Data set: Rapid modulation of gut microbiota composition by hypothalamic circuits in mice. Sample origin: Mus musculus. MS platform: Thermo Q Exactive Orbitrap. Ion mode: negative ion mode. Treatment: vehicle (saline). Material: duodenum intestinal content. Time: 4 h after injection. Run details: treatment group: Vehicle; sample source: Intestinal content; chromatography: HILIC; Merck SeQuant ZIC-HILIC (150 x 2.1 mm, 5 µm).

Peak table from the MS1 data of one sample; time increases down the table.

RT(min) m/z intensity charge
9.18 162.8331 1.1e5 -
9.18 247.0471 9.7e4 -
9.18 284.1616 8.4e4 -
9.18 294.0289 6.9e4 -
9.18 125.9302 5.8e4 -
9.18 90.9859 4.7e4 -
9.24 309.1127 4.0e5 -
9.24 80.9775 3.9e5 -
9.24 190.0417 3.3e5 -
9.24 275.0537 3.2e5 -
9.24 286.9119 2.2e5 -
9.24 92.9287 2.0e5 -
9.24 80.9948 1.2e5 -
9.24 94.9259 1.2e5 -
9.24 357.9810 1.0e5 -
9.24 288.9086 9.6e4 -
9.24 236.9298 9.6e4 -
9.24 82.9925 5.0e4 -
9.29 248.9794 7.3e5 -
9.29 146.0835 6.9e5 -
9.29 301.9826 6.9e5 -
9.29 106.9239 6.3e5 -
9.29 74.9404 6.2e5 -
9.29 250.9764 5.3e5 -
9.29 108.9211 5.3e5 -
9.29 303.9796 5.0e5 -
9.29 246.9823 4.5e5 -
9.29 329.4828 4.3e5 -
9.29 91.9674 4.1e5 -
9.29 330.4813 4.0e5 -
9.29 199.9710 3.9e5 -
9.29 460.9919 3.6e5 -
9.29 328.4844 3.5e5 -
9.29 464.9863 3.2e5 -
9.29 127.9447 3.0e5 -
9.29 356.9829 3.0e5 -
9.29 299.9854 2.8e5 -
9.29 331.4797 2.2e5 -
9.29 199.0289 2.0e5 -
9.29 305.9767 2.0e5 -
9.29 110.9182 2.0e5 -
9.29 409.9866 1.9e5 -
9.29 252.9736 1.9e5 -
9.29 407.9902 1.7e5 -
9.29 178.9506 1.6e5 -
9.29 176.9535 1.4e5 -
9.29 515.9917 1.4e5 -
9.29 84.9766 1.3e5 -
9.29 458.9952 1.3e5 -
9.29 358.9799 1.2e5 -
9.29 180.9477 9.2e4 -
9.29 302.9804 8.5e4 -
9.29 164.0132 5.8e4 -
9.34 462.9889 5.6e5 -
9.34 354.9858 2.8e5 -
9.34 327.4858 2.5e5 -
9.34 355.9845 1.9e5 -
9.34 153.8698 1.9e5 -
9.34 146.9682 1.9e5 -
9.34 466.9836 1.5e5 -
9.34 295.1066 1.3e5 -
9.34 155.8668 1.1e5 -
9.34 187.0202 9.3e4 -
9.34 411.9835 8.7e4 -
9.34 136.8929 7.9e4 -
9.34 389.2467 7.9e4 -
9.40 317.0648 5.7e5 -
9.40 316.1879 4.3e5 -
9.40 90.9806 2.3e5 -
9.40 319.0617 1.9e5 -
9.45 165.0349 7.9e5 -
9.45 223.0861 7.5e5 -
9.45 209.0673 5.9e5 -
9.45 258.1093 4.0e5 -
9.45 68.9957 3.9e5 -
9.45 225.0831 2.9e5 -
9.45 256.8221 2.3e5 -
9.45 423.2016 2.2e5 -
9.45 355.1989 2.1e5 -
9.45 160.8367 2.0e5 -
9.45 200.9556 1.6e5 -
9.45 441.1582 1.1e5 -
9.45 487.1965 9.0e4 -
9.45 530.2825 4.6e4 -
9.51 257.0699 3.4e5 -
9.51 411.1827 2.9e5 -
9.51 272.0621 2.7e5 -
9.51 136.8644 2.7e5 -
9.51 169.0516 2.1e5 -
9.51 459.2457 2.1e5 -
9.51 223.9005 2.1e5 -
9.51 230.9986 1.8e5 -
9.51 191.0205 1.7e5 -
9.51 419.1966 1.2e5 -
9.51 91.9908 1.1e5 -
9.51 495.2217 8.8e4 -
9.51 180.9006 7.5e4 -
9.51 90.9894 4.6e4 -
9.56 289.0693 2.8e5 -
9.56 320.1288 2.7e5 -
